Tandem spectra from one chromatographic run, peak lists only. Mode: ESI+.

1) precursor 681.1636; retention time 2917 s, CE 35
msms = [(301.1480,1.00),(549.1863,0.52),(286.1897,0.10),(595.1968,0.06),(463.2111,0.05)]

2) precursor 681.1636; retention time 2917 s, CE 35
msms = [(301.1191,1.00),(549.2243,0.49),(302.1464,0.12),(550.2272,0.10),(286.1857,0.10),(595.1740,0.05),(463.1865,0.04)]

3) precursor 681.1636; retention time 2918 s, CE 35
msms = [(302.1535,1.00),(301.0956,0.95),(550.2454,0.73),(549.4732,0.26),(551.2594,0.13),(286.1479,0.10),(303.1175,0.10),(596.1711,0.10),(287.1362,0.09),(464.2582,0.06),(506.2269,0.05),(434.2399,0.04)]

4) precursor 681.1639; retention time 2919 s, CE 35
msms = [(301.1139,1.00),(549.2471,0.52),(286.1062,0.09),(463.1760,0.06),(595.2652,0.06)]

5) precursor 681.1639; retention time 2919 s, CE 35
msms = [(301.1517,1.00),(549.1793,0.53),(302.1607,0.12),(550.2367,0.10),(286.0919,0.10),(595.1311,0.07),(463.1708,0.05)]

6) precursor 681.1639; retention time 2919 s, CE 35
msms = [(301.1620,1.00),(302.1304,0.96),(550.2281,0.82),(549.3563,0.23),(551.2672,0.19),(596.1050,0.14),(303.1666,0.12),(286.1610,0.12),(287.1945,0.09),(464.2349,0.07),(506.2518,0.05)]

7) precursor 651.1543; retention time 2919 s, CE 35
msms = [(271.1255,1.00),(519.2004,0.60),(272.1943,0.13),(520.2676,0.13),(565.1703,0.05),(433.2029,0.05),(475.1987,0.04)]

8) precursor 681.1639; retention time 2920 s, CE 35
msms = [(301.1895,1.00),(549.1852,0.52),(286.1461,0.10),(595.1788,0.07),(463.1835,0.06)]

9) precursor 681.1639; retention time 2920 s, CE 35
msms = [(301.0981,1.00),(549.1990,0.52),(302.1740,0.17),(550.2739,0.14),(286.1133,0.10),(595.1542,0.05),(463.1841,0.04)]

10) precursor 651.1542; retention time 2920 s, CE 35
msms = [(271.1440,1.00),(519.2081,0.59),(565.2388,0.05),(433.1974,0.05)]

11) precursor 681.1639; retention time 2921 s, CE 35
msms = [(301.1531,1.00),(302.1555,0.99),(550.2339,0.89),(549.2063,0.20),(551.2131,0.19),(303.1367,0.13),(596.1931,0.11),(286.1349,0.11),(287.2452,0.11),(464.2176,0.06),(506.1605,0.05)]

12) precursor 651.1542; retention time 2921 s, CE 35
msms = [(271.0962,1.00),(519.2380,0.61),(520.2757,0.14),(272.1292,0.11),(565.2098,0.06),(433.2178,0.04)]

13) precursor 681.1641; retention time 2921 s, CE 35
msms = [(301.1700,1.00),(549.2099,0.53),(286.1395,0.10),(595.2299,0.06),(463.1692,0.05)]

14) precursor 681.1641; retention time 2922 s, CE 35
msms = [(301.0836,1.00),(549.1935,0.50),(302.1909,0.13),(550.2014,0.10),(286.1358,0.09),(595.2101,0.06),(463.1638,0.04)]

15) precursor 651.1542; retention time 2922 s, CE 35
msms = [(271.1154,1.00),(519.1960,0.62),(565.1469,0.07),(433.2257,0.05)]

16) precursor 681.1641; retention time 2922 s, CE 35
msms = [(302.1302,1.00),(301.1401,0.97),(550.2424,0.91),(551.3160,0.21),(549.2364,0.19),(303.1591,0.17),(596.1765,0.12),(286.1394,0.11),(287.2365,0.10),(464.1965,0.08),(506.2756,0.05)]

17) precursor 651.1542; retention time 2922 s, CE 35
msms = [(271.1258,1.00),(519.2031,0.62),(520.2823,0.13),(272.1211,0.12),(565.3019,0.06),(433.1671,0.05)]

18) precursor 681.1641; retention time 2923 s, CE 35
msms = [(301.1269,1.00),(549.1801,0.52),(286.0961,0.10),(595.2648,0.06),(463.2532,0.04)]

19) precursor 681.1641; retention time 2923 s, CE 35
msms = [(301.1741,1.00),(549.1912,0.51),(302.1884,0.16),(550.2650,0.12),(286.1121,0.10),(595.1677,0.06),(463.1308,0.04)]

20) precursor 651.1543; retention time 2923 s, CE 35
msms = [(271.1381,1.00),(519.2104,0.61),(433.1534,0.06),(565.1757,0.05)]

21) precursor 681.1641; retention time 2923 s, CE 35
msms = [(301.1335,1.00),(302.1618,0.97),(550.2318,0.80),(549.3125,0.22),(551.2678,0.18),(303.1413,0.13),(596.2177,0.11),(286.1393,0.10),(287.1902,0.08),(464.1908,0.08)]

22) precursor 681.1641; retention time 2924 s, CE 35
msms = [(301.1452,1.00),(549.2437,0.47),(286.0912,0.09),(595.1743,0.06),(463.1475,0.06)]

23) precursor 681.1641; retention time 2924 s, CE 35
msms = [(301.1267,1.00),(549.1893,0.51),(302.1832,0.14),(550.2657,0.12),(286.1659,0.09),(595.1519,0.06),(505.1816,0.04)]

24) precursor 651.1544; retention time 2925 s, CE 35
msms = [(271.1005,1.00),(519.2227,0.59),(565.1601,0.07),(433.2023,0.04)]

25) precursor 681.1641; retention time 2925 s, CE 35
msms = [(301.1601,1.00),(302.1412,0.99),(550.2604,0.82),(549.3534,0.22),(551.2150,0.16),(303.2329,0.12),(596.2665,0.11),(286.1349,0.10),(287.1603,0.08),(464.1837,0.06)]

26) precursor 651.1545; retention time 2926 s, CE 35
msms = [(271.0991,1.00),(519.1771,0.64),(565.1378,0.06),(433.2172,0.05)]

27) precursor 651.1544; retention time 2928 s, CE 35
msms = [(271.1234,1.00),(519.1866,0.60),(433.1113,0.05),(565.2776,0.04)]

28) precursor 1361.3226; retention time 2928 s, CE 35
msms = [(527.6312,1.00)]

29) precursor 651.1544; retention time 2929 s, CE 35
msms = [(271.0870,1.00),(519.1393,0.61),(565.2594,0.06),(433.2178,0.05)]

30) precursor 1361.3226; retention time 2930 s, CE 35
msms = [(1360.5522,1.00)]

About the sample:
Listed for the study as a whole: Petroselinum crispum, blank sample
Mass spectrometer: LTQ-FT (Thermo Fisher Scientific)
Sample: treatment: cultivation shelf grown, 15N labeled; cultivar: Paramount; organism: Petroselinum crispum
Data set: LC-MS analysis of parsley
Repository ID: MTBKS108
